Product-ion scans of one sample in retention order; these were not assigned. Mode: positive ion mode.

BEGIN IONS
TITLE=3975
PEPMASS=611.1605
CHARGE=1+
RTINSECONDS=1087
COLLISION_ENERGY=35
195.066 9
287.096 10
397.207 34
398.212 79
399.245 13
437.172 9
448.297 45
449.194 100
450.294 12
578.278 27
END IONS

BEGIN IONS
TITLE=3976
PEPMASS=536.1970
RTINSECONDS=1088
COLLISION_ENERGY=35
173.160 58
177.162 25
195.073 27
281.080 30
325.065 53
472.171 26
492.129 27
494.701 42
517.335 44
518.137 100
END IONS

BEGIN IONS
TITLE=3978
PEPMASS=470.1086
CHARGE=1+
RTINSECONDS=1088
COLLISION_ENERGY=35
177.000 9
211.005 4
251.029 79
283.074 3
306.137 13
339.080 5
340.945 84
380.060 100
395.049 5
452.149 3
END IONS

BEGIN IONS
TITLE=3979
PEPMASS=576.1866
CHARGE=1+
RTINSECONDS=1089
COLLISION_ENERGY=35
181.038 14
269.057 33
308.108 3
325.926 4
379.098 4
397.020 4
429.048 90
446.993 14
483.018 6
558.078 100
END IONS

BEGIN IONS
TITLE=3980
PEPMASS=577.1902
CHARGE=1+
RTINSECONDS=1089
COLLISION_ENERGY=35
181.121 15
269.087 38
270.156 5
325.980 5
429.038 84
430.134 20
446.964 17
483.079 7
558.008 100
559.048 27
END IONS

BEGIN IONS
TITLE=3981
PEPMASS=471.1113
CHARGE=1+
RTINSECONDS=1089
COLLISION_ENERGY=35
177.114 8
251.131 49
252.102 46
305.959 11
307.101 9
340.274 7
341.084 38
342.036 57
380.063 28
381.053 100
END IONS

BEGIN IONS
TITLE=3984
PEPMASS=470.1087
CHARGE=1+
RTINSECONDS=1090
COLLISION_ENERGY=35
176.977 8
211.048 5
251.029 78
282.962 4
306.109 14
339.114 6
341.000 92
380.081 100
394.994 6
412.038 4
END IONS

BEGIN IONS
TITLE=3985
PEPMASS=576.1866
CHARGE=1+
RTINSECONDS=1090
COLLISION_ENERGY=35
181.111 12
269.010 32
308.130 3
325.937 4
379.194 3
397.104 5
429.041 100
446.997 12
483.055 8
558.064 100
END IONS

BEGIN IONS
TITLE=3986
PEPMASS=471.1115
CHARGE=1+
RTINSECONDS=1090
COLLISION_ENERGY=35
177.120 8
251.094 49
252.151 56
305.987 9
307.106 11
340.298 6
341.060 38
341.939 68
380.222 32
381.194 100
END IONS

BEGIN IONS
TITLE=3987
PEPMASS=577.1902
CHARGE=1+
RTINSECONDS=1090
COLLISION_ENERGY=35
181.101 14
269.069 34
270.059 5
325.967 4
429.084 87
430.143 21
446.909 15
483.188 6
558.073 100
559.128 27
END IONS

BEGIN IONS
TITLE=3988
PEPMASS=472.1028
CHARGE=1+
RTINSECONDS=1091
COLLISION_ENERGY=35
251.121 41
252.151 14
253.115 63
306.129 11
340.977 17
342.062 24
342.917 99
380.098 42
381.223 28
382.113 100
END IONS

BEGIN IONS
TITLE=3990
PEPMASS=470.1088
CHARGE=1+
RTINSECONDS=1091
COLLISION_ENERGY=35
177.085 9
211.105 6
251.057 72
283.108 4
306.155 12
339.150 4
340.917 83
380.072 100
395.027 4
412.063 3
END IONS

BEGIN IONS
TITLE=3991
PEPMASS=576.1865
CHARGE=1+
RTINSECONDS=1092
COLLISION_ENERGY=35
181.214 11
209.087 2
269.058 28
325.942 5
379.126 4
397.061 6
429.084 97
446.943 13
483.111 7
558.141 100
END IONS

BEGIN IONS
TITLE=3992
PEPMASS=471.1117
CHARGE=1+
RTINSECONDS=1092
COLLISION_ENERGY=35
177.044 9
251.079 47
252.052 59
306.092 9
307.107 14
341.069 39
341.971 68
380.161 34
381.063 100
452.955 6
END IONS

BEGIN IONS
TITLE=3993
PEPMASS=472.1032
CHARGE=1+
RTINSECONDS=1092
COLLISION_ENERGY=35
251.064 46
252.137 19
253.133 63
306.039 14
340.912 16
342.091 32
342.965 99
380.101 50
381.131 25
382.115 100
END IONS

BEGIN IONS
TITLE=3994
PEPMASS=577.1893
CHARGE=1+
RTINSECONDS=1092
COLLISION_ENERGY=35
181.121 13
269.096 30
270.118 4
397.086 5
429.125 87
430.181 18
446.921 15
483.067 6
558.010 100
559.038 25
END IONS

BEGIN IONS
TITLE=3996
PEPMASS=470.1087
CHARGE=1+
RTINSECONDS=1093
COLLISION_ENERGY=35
177.056 9
211.100 4
251.070 82
283.076 4
306.057 13
339.031 5
340.921 81
380.034 100
395.119 5
451.984 3
END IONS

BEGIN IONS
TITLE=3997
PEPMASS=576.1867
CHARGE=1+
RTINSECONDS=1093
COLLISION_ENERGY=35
181.131 13
269.027 29
308.066 3
326.000 6
379.106 4
397.070 6
429.033 100
446.972 11
483.086 6
558.027 97
END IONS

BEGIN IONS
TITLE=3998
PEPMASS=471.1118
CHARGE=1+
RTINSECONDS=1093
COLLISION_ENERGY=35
177.169 8
251.074 53
252.138 51
306.156 11
307.139 8
340.167 6
341.006 41
341.917 69
380.011 28
381.115 100
END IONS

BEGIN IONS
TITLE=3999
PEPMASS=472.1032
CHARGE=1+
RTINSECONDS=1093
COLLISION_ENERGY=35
251.058 46
252.098 16
253.039 70
306.012 14
341.049 20
342.095 33
342.971 100
380.089 46
381.127 32
382.067 100
END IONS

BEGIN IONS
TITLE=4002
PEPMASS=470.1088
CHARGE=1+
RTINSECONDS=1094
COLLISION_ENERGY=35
177.146 8
211.080 4
251.072 83
306.019 15
339.109 5
340.994 86
380.030 100
394.954 5
412.077 4
451.975 4
END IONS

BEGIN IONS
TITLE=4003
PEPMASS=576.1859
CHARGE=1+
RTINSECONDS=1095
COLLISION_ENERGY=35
181.198 12
269.118 28
325.946 4
379.129 4
397.092 7
429.091 92
446.866 12
483.052 6
500.979 2
558.042 100
END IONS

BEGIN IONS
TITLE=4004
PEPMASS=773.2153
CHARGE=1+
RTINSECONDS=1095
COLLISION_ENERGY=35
287.016 15
449.134 16
611.122 15
732.577 10
738.154 6
748.284 5
751.701 11
755.277 100
756.480 4
757.958 5
END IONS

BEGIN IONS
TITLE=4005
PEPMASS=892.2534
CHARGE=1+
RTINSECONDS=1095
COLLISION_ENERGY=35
729.816 28
746.908 32
760.374 39
761.095 100
762.824 57
802.353 42
803.694 65
810.914 30
817.315 60
848.760 34
END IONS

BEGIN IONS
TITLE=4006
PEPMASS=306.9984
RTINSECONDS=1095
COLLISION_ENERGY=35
130.122 3
242.731 2
261.078 4
265.898 100
289.195 3
298.291 3
END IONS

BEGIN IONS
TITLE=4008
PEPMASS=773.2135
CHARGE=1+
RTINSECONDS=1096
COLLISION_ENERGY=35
287.162 21
449.049 29
593.319 4
610.534 3
611.147 20
728.804 2
732.289 8
738.011 8
751.882 9
755.195 100
END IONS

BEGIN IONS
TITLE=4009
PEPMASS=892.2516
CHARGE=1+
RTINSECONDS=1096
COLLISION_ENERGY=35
729.520 62
730.397 41
747.050 53
761.101 81
802.507 84
812.743 48
817.379 84
843.488 53
857.561 100
874.359 42
END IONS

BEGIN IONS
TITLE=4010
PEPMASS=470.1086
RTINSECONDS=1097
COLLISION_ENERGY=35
177.177 11
210.990 5
251.099 74
283.107 5
306.135 14
339.089 6
340.880 80
380.084 100
395.050 4
452.102 3
END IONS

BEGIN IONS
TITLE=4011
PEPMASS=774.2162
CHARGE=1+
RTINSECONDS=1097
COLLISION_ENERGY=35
449.121 4
611.007 5
611.834 4
732.564 11
738.080 4
749.768 6
751.884 20
755.005 9
755.644 100
756.906 4
END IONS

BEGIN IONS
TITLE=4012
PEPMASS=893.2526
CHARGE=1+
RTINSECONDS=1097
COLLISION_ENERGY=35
504.182 34
716.396 34
729.045 63
761.597 100
767.805 50
803.019 82
861.267 89
865.942 46
874.758 37
878.403 37
END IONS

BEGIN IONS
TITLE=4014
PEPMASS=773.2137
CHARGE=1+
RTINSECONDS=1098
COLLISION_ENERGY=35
287.061 32
449.114 46
593.157 5
610.945 34
732.280 7
737.715 13
742.910 5
749.707 4
751.956 7
755.344 100
END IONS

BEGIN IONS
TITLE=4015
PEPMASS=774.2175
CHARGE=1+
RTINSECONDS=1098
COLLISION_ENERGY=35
450.118 4
610.901 3
734.862 3
738.176 10
742.980 3
749.656 4
751.854 5
752.684 4
755.533 100
756.472 9
END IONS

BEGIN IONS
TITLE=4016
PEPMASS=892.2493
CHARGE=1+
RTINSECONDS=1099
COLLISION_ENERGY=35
729.956 72
760.606 43
761.578 92
762.367 38
793.114 52
802.210 61
803.035 70
808.231 49
817.302 100
873.743 62
END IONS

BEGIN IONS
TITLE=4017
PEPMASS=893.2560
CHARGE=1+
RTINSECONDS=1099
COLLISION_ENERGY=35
445.193 31
650.218 32
730.441 25
731.305 35
803.516 29
809.173 39
818.516 76
829.049 28
871.775 100
875.037 30
END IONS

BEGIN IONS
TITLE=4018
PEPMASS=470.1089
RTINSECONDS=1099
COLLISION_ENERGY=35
177.052 15
211.084 6
251.072 81
283.045 5
305.935 25
339.086 4
340.950 100
379.993 100
395.070 6
411.909 6
END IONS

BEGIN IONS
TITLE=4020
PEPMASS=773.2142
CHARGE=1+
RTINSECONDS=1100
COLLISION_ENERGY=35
287.200 16
431.306 3
449.074 26
593.135 5
611.002 26
732.274 7
737.942 3
751.739 5
755.262 100
756.090 7
END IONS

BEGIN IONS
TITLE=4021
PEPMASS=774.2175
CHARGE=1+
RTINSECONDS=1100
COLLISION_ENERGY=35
449.230 4
611.056 5
612.038 6
732.563 7
734.088 4
738.102 5
750.162 5
751.886 13
755.528 100
756.267 9
END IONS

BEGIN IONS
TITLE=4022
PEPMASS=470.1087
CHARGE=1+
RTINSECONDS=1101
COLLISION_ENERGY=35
176.980 15
211.169 5
251.118 80
282.966 5
306.066 29
339.138 4
340.952 100
380.069 89
395.091 6
412.070 5
END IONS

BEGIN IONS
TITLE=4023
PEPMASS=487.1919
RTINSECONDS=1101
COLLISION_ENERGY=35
307.122 3
325.206 100
381.204 4
404.800 2
441.070 39
455.895 5
468.966 8
471.330 3
472.077 3
END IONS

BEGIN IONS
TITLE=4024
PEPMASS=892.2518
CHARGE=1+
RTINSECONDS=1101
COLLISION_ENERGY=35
685.839 35
707.644 41
761.482 85
784.607 36
802.849 76
817.609 63
862.886 100
869.252 30
875.927 96
877.337 90
END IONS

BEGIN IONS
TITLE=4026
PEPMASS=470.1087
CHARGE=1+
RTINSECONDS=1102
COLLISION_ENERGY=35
177.039 16
211.085 6
251.030 74
283.049 7
306.107 24
339.016 4
340.949 100
380.148 87
394.978 6
452.144 4
END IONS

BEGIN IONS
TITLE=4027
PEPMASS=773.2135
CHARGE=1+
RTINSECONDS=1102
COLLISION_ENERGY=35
287.088 11
446.970 5
449.051 19
610.973 15
732.551 6
734.232 3
746.499 3
749.865 4
751.427 7
755.311 100
END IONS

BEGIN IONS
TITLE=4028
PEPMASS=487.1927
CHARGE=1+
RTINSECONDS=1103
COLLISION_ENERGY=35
307.176 4
325.126 100
380.882 4
397.108 6
422.733 4
441.051 22
455.959 4
469.123 8
471.814 8
472.824 4
END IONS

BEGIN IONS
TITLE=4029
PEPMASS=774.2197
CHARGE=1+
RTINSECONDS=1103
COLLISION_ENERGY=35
448.672 3
610.938 3
611.948 4
699.590 3
732.706 2
738.319 3
750.088 6
751.812 15
755.617 100
756.516 7
END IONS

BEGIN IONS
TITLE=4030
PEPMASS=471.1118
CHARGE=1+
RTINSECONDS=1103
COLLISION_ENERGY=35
177.047 16
251.063 50
252.088 56
306.080 17
307.044 22
340.964 42
341.933 94
380.120 35
381.054 100
452.991 8
END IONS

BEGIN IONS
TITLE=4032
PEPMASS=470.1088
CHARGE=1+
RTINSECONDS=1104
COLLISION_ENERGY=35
177.082 13
211.005 5
251.151 78
283.051 7
306.104 25
338.972 4
340.917 100
380.117 89
395.051 5
412.008 5
END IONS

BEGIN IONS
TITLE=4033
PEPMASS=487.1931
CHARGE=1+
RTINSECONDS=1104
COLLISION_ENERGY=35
207.165 6
325.093 100
396.913 6
397.991 5
399.089 5
422.924 6
441.012 60
469.137 35
471.811 27
472.827 9
END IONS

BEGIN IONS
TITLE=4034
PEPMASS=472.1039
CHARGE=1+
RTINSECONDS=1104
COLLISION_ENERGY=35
251.030 49
252.131 17
253.121 51
305.964 17
340.893 19
342.003 33
342.976 100
380.061 47
381.079 23
382.098 80
END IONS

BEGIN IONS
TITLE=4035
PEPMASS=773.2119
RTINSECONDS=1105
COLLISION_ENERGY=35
287.119 10
449.132 8
611.221 7
620.173 10
625.166 10
652.992 10
673.558 17
732.251 12
754.973 100
755.602 74
END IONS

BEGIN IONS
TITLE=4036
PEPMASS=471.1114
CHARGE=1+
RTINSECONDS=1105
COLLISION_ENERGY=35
177.098 12
251.051 50
252.149 52
306.006 14
306.983 18
341.039 49
341.983 79
380.104 28
381.065 100
396.111 6
END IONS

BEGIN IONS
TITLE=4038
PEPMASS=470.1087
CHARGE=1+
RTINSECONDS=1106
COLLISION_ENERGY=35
177.111 13
210.964 4
251.055 66
282.971 5
306.054 23
340.964 89
380.091 100
395.071 5
412.091 4
452.036 2
END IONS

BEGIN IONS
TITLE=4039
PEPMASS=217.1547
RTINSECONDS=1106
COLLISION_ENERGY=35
88.209 35
171.200 8
200.111 100
END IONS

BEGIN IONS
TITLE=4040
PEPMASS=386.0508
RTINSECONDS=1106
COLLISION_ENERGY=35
209.025 9
240.044 9
257.007 100
311.077 9
349.932 12
352.957 16
354.998 9
367.782 14
370.079 3
370.921 20
END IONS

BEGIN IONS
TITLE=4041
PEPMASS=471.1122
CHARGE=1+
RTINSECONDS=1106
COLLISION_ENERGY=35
177.069 10
251.068 44
252.032 48
306.089 10
307.139 12
341.027 35
341.975 64
380.064 25
381.074 100
395.993 8
END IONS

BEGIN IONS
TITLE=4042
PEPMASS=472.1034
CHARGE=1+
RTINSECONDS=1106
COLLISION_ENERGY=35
177.097 14
251.024 50
252.026 19
253.131 62
340.946 19
342.075 39
342.945 100
380.081 50
381.123 30
382.091 91
END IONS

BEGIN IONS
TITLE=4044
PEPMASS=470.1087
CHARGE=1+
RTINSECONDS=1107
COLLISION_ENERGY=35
177.134 10
211.147 4
251.098 68
283.116 3
306.159 11
340.897 77
380.098 100
395.040 4
412.035 3
452.203 2
END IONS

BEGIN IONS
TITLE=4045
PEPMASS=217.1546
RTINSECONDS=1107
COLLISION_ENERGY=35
71.137 2
88.142 36
171.202 9
200.094 100
END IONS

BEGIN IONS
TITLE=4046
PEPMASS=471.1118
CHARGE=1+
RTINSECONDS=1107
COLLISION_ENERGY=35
177.103 7
251.047 50
252.060 47
306.028 11
307.053 9
340.907 42
342.010 66
380.073 36
381.086 100
396.065 7
END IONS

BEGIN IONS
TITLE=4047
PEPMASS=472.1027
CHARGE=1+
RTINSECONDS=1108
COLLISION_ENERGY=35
251.056 37
252.132 12
253.056 51
306.001 10
308.117 7
341.242 11
342.846 100
380.058 42
381.081 17
382.089 86
END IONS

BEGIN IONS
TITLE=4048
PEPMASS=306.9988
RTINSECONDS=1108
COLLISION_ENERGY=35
130.027 8
191.139 3
261.200 5
262.252 3
265.934 100
288.131 4
289.186 8
END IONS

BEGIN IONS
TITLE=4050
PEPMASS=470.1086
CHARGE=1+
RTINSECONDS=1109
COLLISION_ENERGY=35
177.067 8
211.037 3
251.126 68
283.031 3
306.188 13
340.935 66
380.111 100
395.007 5
412.081 2
452.020 3
END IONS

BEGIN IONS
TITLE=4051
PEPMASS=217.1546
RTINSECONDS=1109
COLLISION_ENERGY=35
88.106 33
171.125 8
200.134 100
END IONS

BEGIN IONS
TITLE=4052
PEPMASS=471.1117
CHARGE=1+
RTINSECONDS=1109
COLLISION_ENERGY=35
177.062 7
251.080 47
252.092 39
306.074 9
307.018 11
340.901 37
341.917 61
380.195 46
381.207 100
395.990 7
END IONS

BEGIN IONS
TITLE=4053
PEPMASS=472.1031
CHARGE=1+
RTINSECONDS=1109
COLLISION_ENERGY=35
251.077 43
252.139 11
253.147 65
306.051 15
340.977 12
342.133 20
343.081 100
380.040 54
381.156 22
382.095 99
END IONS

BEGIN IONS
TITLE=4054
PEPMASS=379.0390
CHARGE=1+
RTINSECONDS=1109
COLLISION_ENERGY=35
309.978 34
311.009 100
END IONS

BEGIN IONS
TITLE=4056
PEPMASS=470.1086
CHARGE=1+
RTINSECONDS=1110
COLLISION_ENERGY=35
177.106 9
211.078 5
251.137 74
282.954 4
306.120 16
340.976 80
380.045 100
395.003 6
412.051 3
452.131 3
END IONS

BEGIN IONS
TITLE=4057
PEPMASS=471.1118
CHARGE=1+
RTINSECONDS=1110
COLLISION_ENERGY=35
177.035 11
251.067 44
252.131 42
306.012 13
307.115 15
340.951 33
341.987 75
380.069 29
381.076 100
395.999 5
END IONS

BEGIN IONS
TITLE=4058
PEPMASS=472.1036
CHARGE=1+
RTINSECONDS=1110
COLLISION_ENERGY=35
251.089 47
252.130 27
253.030 58
306.014 17
340.958 22
341.979 39
342.918 100
380.040 47
381.095 42
382.061 91
END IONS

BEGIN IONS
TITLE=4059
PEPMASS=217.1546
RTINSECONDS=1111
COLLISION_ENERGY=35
88.133 32
171.101 8
200.098 100
END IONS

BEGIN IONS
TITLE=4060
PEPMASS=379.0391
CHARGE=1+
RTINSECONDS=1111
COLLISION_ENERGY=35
310.011 39
310.986 100
END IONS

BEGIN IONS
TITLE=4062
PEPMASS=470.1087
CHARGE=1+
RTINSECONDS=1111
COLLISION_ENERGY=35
177.164 11
211.091 5
251.072 76
283.080 5
306.141 17
340.918 85
380.012 100
395.076 5
411.988 5
451.993 3
END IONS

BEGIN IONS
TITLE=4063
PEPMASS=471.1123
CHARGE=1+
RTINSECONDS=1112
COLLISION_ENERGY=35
177.003 13
251.059 56
252.089 53
305.998 18
307.003 18
340.975 42
341.944 89
380.135 42
381.170 100
396.075 8
END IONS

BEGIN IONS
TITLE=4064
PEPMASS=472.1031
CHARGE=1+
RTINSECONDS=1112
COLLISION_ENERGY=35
251.077 42
252.086 18
253.040 66
305.999 21
340.882 17
342.147 32
342.980 100
380.056 44
381.263 25
382.125 79
END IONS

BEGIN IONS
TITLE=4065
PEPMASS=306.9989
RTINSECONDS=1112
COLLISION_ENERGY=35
130.031 6
242.898 2
261.305 11
265.846 100
278.312 2
282.874 2
283.720 7
289.252 6
297.976 8
298.732 3
END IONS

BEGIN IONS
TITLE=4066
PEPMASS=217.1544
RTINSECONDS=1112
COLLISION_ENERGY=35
71.103 2
171.129 10
199.243 6
200.118 100
END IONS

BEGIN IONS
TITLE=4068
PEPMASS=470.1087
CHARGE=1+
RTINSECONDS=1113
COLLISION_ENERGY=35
177.132 16
211.047 5
251.079 84
283.066 7
306.162 24
340.955 98
380.090 100
395.001 5
412.037 5
452.091 5
END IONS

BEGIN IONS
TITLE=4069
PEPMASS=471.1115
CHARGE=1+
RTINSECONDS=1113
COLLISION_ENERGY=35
177.139 16
251.080 56
252.136 54
305.980 20
306.964 24
340.846 60
341.891 91
380.067 37
381.134 100
396.042 7
END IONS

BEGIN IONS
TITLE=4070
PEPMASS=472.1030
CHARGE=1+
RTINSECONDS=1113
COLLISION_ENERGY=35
251.097 37
252.145 14
253.120 65
306.016 20
341.024 14
342.142 24
343.073 100
380.045 39
381.356 25
382.082 75
END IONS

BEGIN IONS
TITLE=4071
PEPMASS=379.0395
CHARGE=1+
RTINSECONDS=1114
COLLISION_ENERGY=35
310.003 34
310.982 100
END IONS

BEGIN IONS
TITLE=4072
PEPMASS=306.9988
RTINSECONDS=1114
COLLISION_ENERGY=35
129.997 9
191.201 4
262.055 4
265.910 100
275.312 8
278.146 4
279.838 3
288.113 5
289.088 6
297.825 14
END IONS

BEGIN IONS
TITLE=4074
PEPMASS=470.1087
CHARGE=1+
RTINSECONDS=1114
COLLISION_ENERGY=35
177.004 16
211.146 5
251.057 75
283.074 6
306.030 30
340.884 91
380.042 100
394.997 4
412.042 5
452.127 4
END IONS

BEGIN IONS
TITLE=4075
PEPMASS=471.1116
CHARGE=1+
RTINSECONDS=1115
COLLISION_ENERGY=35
177.057 13
251.072 53
252.081 52
306.058 22
306.988 16
340.987 41
341.957 86
380.007 29
381.110 100
395.963 8
END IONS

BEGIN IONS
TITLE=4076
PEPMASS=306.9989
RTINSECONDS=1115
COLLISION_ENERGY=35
130.145 6
191.085 2
261.299 11
262.133 3
265.851 100
288.314 3
289.139 5
297.806 5
END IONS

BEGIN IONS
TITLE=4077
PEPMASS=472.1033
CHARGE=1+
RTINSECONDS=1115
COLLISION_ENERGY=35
251.041 37
252.002 12
253.112 56
306.061 16
341.141 13
342.180 18
342.973 100
380.080 34
381.326 18
382.184 70
END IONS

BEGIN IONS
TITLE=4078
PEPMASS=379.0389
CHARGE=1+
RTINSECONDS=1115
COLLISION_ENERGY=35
310.116 42
311.009 100
END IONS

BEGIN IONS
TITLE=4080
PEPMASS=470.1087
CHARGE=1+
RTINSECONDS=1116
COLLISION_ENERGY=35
177.065 16
211.080 5
251.069 79
283.024 5
306.005 28
340.941 99
380.042 100
395.032 6
411.946 4
451.988 5
END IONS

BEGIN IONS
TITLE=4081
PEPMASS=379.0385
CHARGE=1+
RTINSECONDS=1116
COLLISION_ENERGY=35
309.981 29
310.969 100
END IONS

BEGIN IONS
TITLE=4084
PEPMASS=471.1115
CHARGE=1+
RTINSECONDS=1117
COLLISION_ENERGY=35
177.196 10
251.091 43
252.176 48
306.062 14
307.126 20
341.195 47
342.054 73
380.095 26
381.113 100
453.089 8
END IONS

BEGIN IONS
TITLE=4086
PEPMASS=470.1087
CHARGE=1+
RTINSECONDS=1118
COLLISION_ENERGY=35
177.059 15
251.041 75
283.044 5
306.081 21
339.153 3
340.948 100
380.050 92
395.105 7
412.060 5
452.007 5
END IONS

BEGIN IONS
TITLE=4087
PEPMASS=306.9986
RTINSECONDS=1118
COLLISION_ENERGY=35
130.079 4
242.836 2
265.819 100
289.131 4
297.828 3
END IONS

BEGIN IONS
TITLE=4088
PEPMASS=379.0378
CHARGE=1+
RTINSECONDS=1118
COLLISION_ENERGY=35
309.992 31
310.948 100
END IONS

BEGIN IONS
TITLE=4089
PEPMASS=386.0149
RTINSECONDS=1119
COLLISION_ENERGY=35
256.985 8
337.993 11
339.028 13
350.069 74
353.031 78
354.912 49
367.778 61
370.049 15
370.942 100
372.403 6
END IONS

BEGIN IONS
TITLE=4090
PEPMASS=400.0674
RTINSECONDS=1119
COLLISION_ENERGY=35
223.118 15
225.219 4
270.947 100
324.874 32
341.119 10
342.223 6
381.280 6
382.005 9
384.102 14
385.121 5
END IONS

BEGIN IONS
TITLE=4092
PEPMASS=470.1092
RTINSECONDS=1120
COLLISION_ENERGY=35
177.056 17
211.058 5
251.033 73
283.051 6
306.078 23
340.940 100
380.060 93
395.006 7
412.056 4
452.040 7
END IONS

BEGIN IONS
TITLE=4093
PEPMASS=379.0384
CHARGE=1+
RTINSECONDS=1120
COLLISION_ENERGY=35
309.954 35
310.955 100
END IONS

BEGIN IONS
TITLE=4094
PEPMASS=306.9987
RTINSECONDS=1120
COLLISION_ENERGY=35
130.150 3
261.205 5
265.926 100
289.086 3
END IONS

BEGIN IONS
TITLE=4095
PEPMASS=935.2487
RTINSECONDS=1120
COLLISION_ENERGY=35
287.163 44
436.285 56
629.081 56
688.414 58
772.149 53
773.163 100
819.474 59
888.633 53
910.643 76
917.038 55
END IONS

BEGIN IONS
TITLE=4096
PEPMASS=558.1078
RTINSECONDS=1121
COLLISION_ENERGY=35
321.089 25
339.134 40
429.125 56
456.252 15
462.347 97
468.065 40
469.124 23
471.465 100
503.158 18
546.780 19
END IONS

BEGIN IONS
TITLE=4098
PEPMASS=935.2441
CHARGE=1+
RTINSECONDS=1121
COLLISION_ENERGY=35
325.165 14
329.004 21
593.185 13
610.979 18
650.922 20
703.955 15
772.815 100
854.517 16
916.074 14
917.236 17
END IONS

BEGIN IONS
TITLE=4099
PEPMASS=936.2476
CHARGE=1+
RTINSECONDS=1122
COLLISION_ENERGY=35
310.083 13
612.015 36
724.761 43
740.804 15
774.120 17
854.688 13
886.504 37
917.021 48
918.127 33
922.143 100
END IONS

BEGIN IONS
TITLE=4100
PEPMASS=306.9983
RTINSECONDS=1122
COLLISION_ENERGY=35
130.120 8
163.104 3
191.135 6
205.011 8
245.214 3
261.206 8
263.100 3
265.826 100
288.109 7
289.118 10
END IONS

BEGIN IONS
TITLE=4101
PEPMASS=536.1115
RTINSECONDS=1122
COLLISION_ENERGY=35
281.169 44
374.147 40
444.219 22
468.185 26
489.230 29
504.367 42
517.116 22
518.059 100
518.964 33
520.113 31
END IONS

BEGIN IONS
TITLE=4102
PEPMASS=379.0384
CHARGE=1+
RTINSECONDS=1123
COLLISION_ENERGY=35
309.973 30
311.052 100
END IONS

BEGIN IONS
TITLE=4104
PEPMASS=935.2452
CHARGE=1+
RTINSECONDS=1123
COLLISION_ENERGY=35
287.140 31
449.244 65
593.078 24
611.055 62
619.676 16
772.708 100
815.266 21
896.798 59
907.837 21
912.377 55
END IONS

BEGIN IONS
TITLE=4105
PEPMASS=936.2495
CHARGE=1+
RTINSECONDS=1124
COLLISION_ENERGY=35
287.248 17
288.276 29
329.407 16
401.205 15
601.395 12
737.622 19
772.818 35
774.009 100
908.689 17
918.291 16
END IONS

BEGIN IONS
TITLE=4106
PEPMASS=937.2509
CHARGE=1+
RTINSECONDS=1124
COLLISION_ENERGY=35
330.164 51
550.097 38
635.875 99
666.177 59
678.251 32
774.368 51
775.234 100
877.232 37
918.967 72
922.396 76
END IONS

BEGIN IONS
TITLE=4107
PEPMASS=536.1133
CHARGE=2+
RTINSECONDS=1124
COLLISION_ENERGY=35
281.214 35
321.930 50
329.297 28
373.712 31
454.947 47
502.915 58
517.530 64
518.207 100
519.305 42
521.098 30
END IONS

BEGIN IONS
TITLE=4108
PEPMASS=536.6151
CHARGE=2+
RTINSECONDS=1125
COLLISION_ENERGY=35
281.225 18
321.954 17
356.428 22
373.888 38
424.069 14
490.430 16
500.923 15
518.124 100
519.030 24
520.079 40
END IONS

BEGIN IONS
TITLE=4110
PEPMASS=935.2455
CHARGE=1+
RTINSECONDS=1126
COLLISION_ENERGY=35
287.286 33
325.035 36
611.092 61
715.386 33
755.054 19
772.473 66
773.119 100
814.739 24
839.279 35
914.596 77
END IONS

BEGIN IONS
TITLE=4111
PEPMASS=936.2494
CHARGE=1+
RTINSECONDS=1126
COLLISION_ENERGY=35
594.339 30
611.317 44
612.043 70
652.173 31
684.236 38
774.001 72
853.135 43
897.110 100
905.309 42
918.086 58
END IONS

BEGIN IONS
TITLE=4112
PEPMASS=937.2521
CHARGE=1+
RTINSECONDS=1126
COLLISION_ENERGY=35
353.295 52
415.062 81
429.709 48
562.995 98
567.199 61
757.036 53
832.575 46
890.411 51
909.535 92
918.218 100
END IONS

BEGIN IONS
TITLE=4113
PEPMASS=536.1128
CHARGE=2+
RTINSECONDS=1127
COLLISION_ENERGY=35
281.003 46
373.947 65
432.280 34
445.894 28
503.041 45
517.401 59
518.151 100
518.819 32
519.971 44
641.933 28
END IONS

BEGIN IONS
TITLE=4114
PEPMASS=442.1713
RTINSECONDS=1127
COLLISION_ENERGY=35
262.108 21
280.030 56
291.364 20
326.324 58
367.076 25
367.894 24
424.306 100
425.219 45
426.059 32
427.023 46
END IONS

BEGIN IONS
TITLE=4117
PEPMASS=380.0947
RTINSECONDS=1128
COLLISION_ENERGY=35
177.038 4
208.966 12
233.880 5
251.004 100
305.007 12
311.958 36
362.075 2
END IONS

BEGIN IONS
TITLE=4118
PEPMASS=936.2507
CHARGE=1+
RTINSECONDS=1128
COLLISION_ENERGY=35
416.266 61
612.160 42
723.730 36
773.692 60
774.366 82
803.663 47
808.642 37
861.261 38
901.451 100
918.242 36
END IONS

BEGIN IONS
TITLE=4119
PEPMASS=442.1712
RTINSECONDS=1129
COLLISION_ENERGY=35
280.200 89
295.063 38
326.191 55
339.943 33
395.819 26
405.898 34
423.698 100
424.452 46
425.968 36
426.975 80
END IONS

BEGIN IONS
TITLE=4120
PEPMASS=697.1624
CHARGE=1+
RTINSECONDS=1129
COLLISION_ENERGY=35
287.059 100
329.182 6
449.018 47
517.035 6
535.027 14
END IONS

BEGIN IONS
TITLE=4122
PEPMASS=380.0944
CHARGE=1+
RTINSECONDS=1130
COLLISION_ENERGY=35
143.132 2
177.084 4
209.050 12
233.999 4
251.060 100
305.006 12
311.990 9
END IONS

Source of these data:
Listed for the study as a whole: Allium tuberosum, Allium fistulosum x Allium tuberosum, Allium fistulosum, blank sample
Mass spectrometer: LTQ-FT (Thermo Fisher Scientific)
This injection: tissue: leaf; cultivar: Nakamidori; organism: Allium fistulosum x Allium tuberosum
Title: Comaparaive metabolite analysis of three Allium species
